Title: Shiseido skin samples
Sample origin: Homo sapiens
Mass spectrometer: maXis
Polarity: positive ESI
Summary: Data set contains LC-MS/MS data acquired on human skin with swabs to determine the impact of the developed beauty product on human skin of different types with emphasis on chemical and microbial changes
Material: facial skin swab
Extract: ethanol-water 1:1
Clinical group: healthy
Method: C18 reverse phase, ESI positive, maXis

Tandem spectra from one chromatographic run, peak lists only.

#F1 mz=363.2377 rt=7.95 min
strong (>30%): 90.9739 244.8445 139.0016 151.0764
medium (5-30%): 304.8024

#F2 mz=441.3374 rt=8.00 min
strong (>30%): 90.9765 162.9079 184.8916 424.4498 116.0706 406.8466 438.3203 156.0632 219.1742 229.0075 255.0173 438.7426 439.3470 423.3126
medium (5-30%): 388.7141 418.9207

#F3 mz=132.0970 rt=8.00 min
strong (>30%): 86.0959 111.0197 119.9668 117.9587

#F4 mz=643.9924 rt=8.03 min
strong (>30%): 532.7813 142.9435 459.2216 239.0671 270.9768 316.7629 523.7571 375.3074 627.6528 184.8913 400.9446 233.1707 378.8601 623.1140 432.3736 608.7325 569.2796 419.6965 525.3768 201.0644 585.3945 641.4686
medium (5-30%): 201.0381 157.1675

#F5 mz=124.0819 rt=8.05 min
strong (>30%): 93.9534

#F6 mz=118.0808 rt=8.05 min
strong (>30%): 118.0845
weak (<5%): 79.6853

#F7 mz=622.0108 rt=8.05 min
strong (>30%): 619.4572 540.0079 311.2934 250.9118 505.9642 227.9296 331.9467 290.9255 89.0601 308.9367 321.1642 269.9936 423.3359 457.9821 493.9980 559.4328 545.3715 446.7120 574.7207 274.9359 95.0811 415.9692 415.2588 393.9783 245.9311 619.4110 479.9037
medium (5-30%): 468.1832 557.2824 558.1418 589.4834 304.2278 618.4517 557.3774 375.1800 514.6719

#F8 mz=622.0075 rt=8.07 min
strong (>30%): 274.9356 540.0154 290.9224 314.9465 559.0341 109.0485 586.9485 432.9862 297.2570 396.2957 203.1777 476.0117 393.9812 291.9935 331.9621 512.7636 384.8737 268.9405 311.9640 306.9586 480.1734 482.1622 619.4289 585.4801 508.4253 413.9799 565.4168 288.9326 408.3179 307.9142
medium (5-30%): 309.1622 455.9942 454.9134 294.2336 618.6390 495.0954

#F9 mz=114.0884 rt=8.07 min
strong (>30%): 114.0891 113.0656

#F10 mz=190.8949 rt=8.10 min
strong (>30%): 175.0730 133.0761
medium (5-30%): 121.0756

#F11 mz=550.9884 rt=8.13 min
strong (>30%): 537.0042 497.4894 321.9326 191.9086 540.9922 267.9113 537.4764 175.9913 527.9890
medium (5-30%): 549.4072 261.1989 476.0985 260.8730

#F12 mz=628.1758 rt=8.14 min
strong (>30%): 371.1006 372.0988 356.0729 445.1241 355.0680 373.0941 223.0668 135.0035
medium (5-30%): 281.0526 228.0475 244.9796 326.9726 220.9149 299.0588 375.0864 345.1562 447.1110 604.6487 373.2266 225.0444 297.1452 184.8855 380.7878 360.0357 266.9969 282.0528 625.3257 625.4257 206.0896 268.9807 285.0157 361.0325 446.1148 297.0827 286.0021 581.9911

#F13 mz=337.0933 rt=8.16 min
strong (>30%): 335.2162 335.2975 111.1219 115.1158 248.2410
medium (5-30%): 190.0266 136.0451 333.3084 276.8980 83.0491 303.3169 217.1452 220.8721 298.8796 296.1511 101.0564 190.9021 277.0020 242.8497 335.1768 270.9820 335.2547 292.1935 332.8893 333.8835 246.1079 301.2127 329.8830 191.1445 265.2411 335.1366 313.8810 226.9247 279.1586 138.9129 311.9948

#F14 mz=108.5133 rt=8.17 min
strong (>30%): 108.5558

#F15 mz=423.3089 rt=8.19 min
strong (>30%): 421.3186 173.0108 405.3625 400.2366 151.1111 219.1696 383.2299 378.2183 323.1365 191.0161 341.2213 369.2036 238.9257 278.9937 405.7486
medium (5-30%): 267.9684 399.1773 380.2057 227.1028 305.2135 315.1409

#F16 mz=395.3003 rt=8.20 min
strong (>30%): 393.3051 151.0262 191.1064 347.7933 278.9031 268.1043
medium (5-30%): 351.8432 312.1524

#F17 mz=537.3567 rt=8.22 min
strong (>30%): 371.2884 483.2546 535.3771 393.2541 281.2759 115.9611 182.0582 231.0611 282.2756 535.1611 294.9524 280.2524 245.0147 190.9003 417.1890 535.4395 407.3253 363.2536 532.2185 344.2463 535.5298
medium (5-30%): 333.1660 465.6982 334.8705 299.2997

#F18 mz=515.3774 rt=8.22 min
strong (>30%): 371.2789
medium (5-30%): 497.3805 372.2783 245.1664 513.3584 100.1186 127.1116 498.3812 513.4177 191.1066 498.4344 256.0028 474.3380
weak (<5%): 240.8818 495.3221 391.9500 456.3460 408.9601 458.8929

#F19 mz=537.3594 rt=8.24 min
strong (>30%): 99.1148 137.1315 142.8685 504.6682 209.1178 268.9917 496.9171 533.8504 534.3804 247.9483 374.2802 368.9937 535.6418 488.8811 178.8973
medium (5-30%): 371.3052 358.4054

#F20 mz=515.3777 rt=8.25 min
strong (>30%): 371.2794
medium (5-30%): 372.2841 497.3807 346.8192 345.8250 127.1010 373.2853 498.3749 203.1015 485.7207 449.1252 300.7845 402.7491 378.8196 350.8450
weak (<5%): 400.8354 371.4108 498.9774 460.2546

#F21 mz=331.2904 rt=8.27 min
strong (>30%): 313.2942 249.2184 147.0835 117.0713 162.9039 286.8124 313.3508 145.1004 302.8379 193.9568 149.0541 240.9198 148.0857 329.1947 95.0133
medium (5-30%): 272.8461 251.2685 306.9048 189.9558 265.8849 308.8959 329.3624 149.0964 97.1012 271.2510 329.1655 235.2460 315.2233 261.1864

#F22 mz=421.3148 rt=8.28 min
strong (>30%): 282.8205 217.2040 373.3440 389.2281 229.1935 190.9024 281.0660 383.3260 402.8101 357.8048 250.9202 402.3417 215.1000 259.2456
medium (5-30%): 381.8751 328.8790 384.8275

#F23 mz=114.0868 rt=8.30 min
strong (>30%): 114.0896
medium (5-30%): 110.5153
weak (<5%): 91.3075 101.6700

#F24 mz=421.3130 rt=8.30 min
strong (>30%): 401.2677 226.9893 249.8592 377.2138 403.4339 242.8469

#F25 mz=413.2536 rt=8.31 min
strong (>30%): 80.9468 355.7615 411.3242 314.7810 189.0116
medium (5-30%): 300.1972 393.0453

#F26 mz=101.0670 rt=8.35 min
strong (>30%): 101.0712
medium (5-30%): 101.1020

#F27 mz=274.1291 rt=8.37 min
strong (>30%): 138.9104 216.9753 237.9991 191.1780 219.9902
medium (5-30%): 159.9658

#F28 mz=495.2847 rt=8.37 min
strong (>30%): 413.2709 281.2487 190.8981 294.9348 305.0828 238.1106 358.8615 135.1159 419.2583 407.8127 342.7947 402.8389
medium (5-30%): 252.8294 399.1082 435.6652 291.7387

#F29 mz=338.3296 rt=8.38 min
strong (>30%): 321.3082 135.1109 303.3015 254.2409 212.1992
medium (5-30%): 97.0954 142.1235 247.2416 107.0929 111.1180 170.1496 184.1635 170.1828 322.3169 149.1284 128.1076 263.3062 323.3190 213.2164 209.1942 219.2114 241.1260
weak (<5%): 223.2141

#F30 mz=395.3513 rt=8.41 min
strong (>30%): 241.1990 301.2834 90.9708 133.1031 209.2237 81.0692 304.8083 228.8900 369.1760 393.1702 226.9480
medium (5-30%): 229.2252 232.9354 145.1805

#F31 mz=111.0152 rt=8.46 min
strong (>30%): 78.9962 98.0050

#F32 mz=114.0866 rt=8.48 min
strong (>30%): 114.0901
medium (5-30%): 95.0860

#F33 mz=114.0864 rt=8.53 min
strong (>30%): 102.5066 111.8156
medium (5-30%): 111.5945

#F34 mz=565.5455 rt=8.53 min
strong (>30%): 282.2835 310.3165 281.2947 299.3086 309.3271
medium (5-30%): 281.3190 327.3423 286.1694 213.9600 329.2434 535.7252 231.0478 181.0856 221.1124 367.1715 425.2814 161.1323 191.9050 311.3121 548.5665 412.7896 137.1451

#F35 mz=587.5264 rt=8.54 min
strong (>30%): 143.0107 106.0366 123.0694 280.8173 318.0651 444.7614 548.8934 585.5104 397.3249 572.5991 375.1971 516.2379 458.7026 130.0554 504.6731 318.9430 426.7022
medium (5-30%): 320.0525 222.1193 301.1800 286.8178

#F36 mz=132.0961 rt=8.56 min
strong (>30%): 86.0959 115.0555
medium (5-30%): 112.0291 115.9651 105.9951 108.9518

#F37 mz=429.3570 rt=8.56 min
strong (>30%): 177.1381 202.1421 315.2901 271.2299 97.1033 284.8155 107.0837 203.1436 149.0923 232.1751 256.2097 411.3605 325.3254 314.2829 302.8293 271.2072
medium (5-30%): 384.7243 427.2787 166.9746 397.9084 401.3129

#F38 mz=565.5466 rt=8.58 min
strong (>30%): 282.2780 310.3079
medium (5-30%): 281.2953 327.3334 309.3264 311.3172 260.0759 547.5683 194.1205 267.1583 283.2698 284.2834 140.0644 283.3148 563.3585 546.4339 300.3008 302.8196 361.1937 399.2456 301.3047 268.2068
weak (<5%): 368.9023 411.9256 341.0692 562.3603 305.0209 478.7438

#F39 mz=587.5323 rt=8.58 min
strong (>30%): 191.9055 585.4529 351.7135 282.1092 378.2756 399.8476 80.9431 314.9229 533.4148 583.5609 299.0514 560.4062 311.2860 313.2127 445.2079 422.7583
medium (5-30%): 504.6584 371.8386 250.9630 279.7384 583.4431

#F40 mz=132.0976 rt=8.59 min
strong (>30%): 86.0980 111.0185 109.0215
medium (5-30%): 132.1008
